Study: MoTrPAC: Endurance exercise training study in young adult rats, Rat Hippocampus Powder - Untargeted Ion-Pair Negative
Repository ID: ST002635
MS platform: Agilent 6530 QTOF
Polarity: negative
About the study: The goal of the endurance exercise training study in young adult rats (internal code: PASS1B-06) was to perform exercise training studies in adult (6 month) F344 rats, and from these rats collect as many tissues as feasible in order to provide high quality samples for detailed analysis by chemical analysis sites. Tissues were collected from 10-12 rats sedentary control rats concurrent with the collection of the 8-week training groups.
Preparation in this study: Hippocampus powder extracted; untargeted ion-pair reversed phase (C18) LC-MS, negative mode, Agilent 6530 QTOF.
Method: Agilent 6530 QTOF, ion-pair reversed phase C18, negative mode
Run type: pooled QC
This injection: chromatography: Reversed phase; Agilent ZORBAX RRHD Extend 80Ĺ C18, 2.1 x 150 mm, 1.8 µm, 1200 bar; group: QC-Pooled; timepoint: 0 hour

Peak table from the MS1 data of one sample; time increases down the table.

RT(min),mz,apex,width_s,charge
10.92,542.989,1.0e3,5,-
10.94,612.948,4.2e3,7,1
10.94,771.948,2.3e3,6,-
10.94,1152.205,2.0e3,9,-
10.94,793.931,1.8e3,6,-
10.94,1159.044,1.5e3,7,-
10.94,634.931,1.5e3,12,-
10.94,1100.915,1.4e3,8,-
10.94,815.916,1.1e3,6,-
10.95,768.182,3.0e3,8,1
10.95,1181.026,1.6e3,6,1
10.97,674.029,3.8e3,6,1
10.97,885.110,1.4e3,7,1
10.97,749.924,1.2e3,12,-
10.99,719.907,1.1e3,7,-
10.99,948.135,9.8e2,6,-
11.00,942.133,9.9e2,6,-
11.02,662.216,1.4e3,8,-
11.02,804.095,1.3e3,8,-
11.09,449.105,1.5e3,6,-
11.10,784.072,1.4e3,9,-
11.10,772.126,9.8e2,8,1
11.12,705.111,1.5e3,7,1
11.14,683.130,3.5e3,8,1
11.20,194.989,2.9e3,6,-
11.20,84.991,1.6e3,6,-
11.22,178.978,3.6e3,6,-
11.22,443.183,2.3e3,5,-
11.22,130.993,1.5e3,10,-
11.22,241.010,1.5e3,7,-
11.24,132.924,2.8e3,17,-
11.24,327.196,2.8e3,18,1
11.24,459.194,1.1e3,6,-
11.24,1122.091,9.9e2,10,1
11.25,112.986,1.7e3,13,-
11.25,100.934,1.5e3,31,-
11.25,1168.052,1.1e3,16,-
11.27,1146.069,3.3e3,13,1
11.27,1104.151,2.3e3,8,2
11.27,226.995,2.0e3,9,-
11.27,1131.105,1.6e3,9,1
11.27,1129.092,1.2e3,9,1
11.29,1093.659,4.2e3,5,1
11.29,1097.629,1.3e3,7,2
11.29,1108.625,1.0e3,6,2
11.30,535.086,2.7e3,8,2
11.30,207.012,1.4e3,8,-
11.30,1149.079,1.3e3,10,-
11.30,1115.645,1.2e3,10,-
11.30,1111.123,1.1e3,8,-
11.37,810.071,2.2e3,7,1
11.37,873.066,1.8e3,6,-
11.37,1149.976,1.1e3,7,-
11.39,895.049,2.5e3,6,1
11.39,1065.001,1.1e3,8,1
11.40,116.928,1.3e3,14,-
11.45,115.921,1.8e3,20,-
11.47,808.119,2.7e3,8,1
11.50,399.323,2.2e3,9,-
11.50,339.302,1.5e3,10,-
11.50,131.945,1.4e3,23,-
11.50,914.416,1.2e3,6,-
11.52,259.002,1.2e3,18,-
11.54,402.298,2.5e3,7,1
11.55,366.265,4.3e3,7,1
11.55,372.214,3.1e3,7,1
11.57,59.015,2.6e3,23,-
11.59,612.249,1.9e3,7,1
11.60,161.914,1.2e3,25,-
11.60,231.944,1.2e3,10,-
11.67,477.183,2.9e3,7,-
11.69,276.991,1.0e3,6,-
11.70,784.150,1.4e3,12,-
11.72,168.990,2.5e3,10,-
11.75,201.023,1.3e3,3,-
11.80,259.000,1.4e3,8,-
11.80,357.312,1.3e3,10,-
11.85,485.334,1.1e3,10,1
11.87,826.786,1.9e3,27,-
11.89,339.302,4.0e3,9,1
11.89,656.832,1.5e3,34,-
11.89,1166.696,1.3e3,27,-
11.89,551.032,9.7e2,18,-
11.90,180.989,1.3e3,7,-
11.92,59.015,2.9e3,33,-
11.92,276.992,1.3e3,7,-
11.94,509.192,1.3e3,8,-
11.95,316.921,1.6e3,43,-
11.97,244.986,2.8e3,9,-
11.97,996.742,2.0e3,19,-
11.97,343.260,1.3e3,9,-
12.00,741.809,1.8e3,30,-
12.04,1081.720,1.7e3,22,-
12.05,911.763,1.7e3,29,-
12.05,390.003,1.0e3,14,-
12.10,486.876,1.2e3,29,-
12.12,432.271,2.9e3,11,-
12.12,571.854,1.7e3,26,-
12.12,1163.323,1.5e3,6,1
12.14,1141.342,2.0e3,7,1
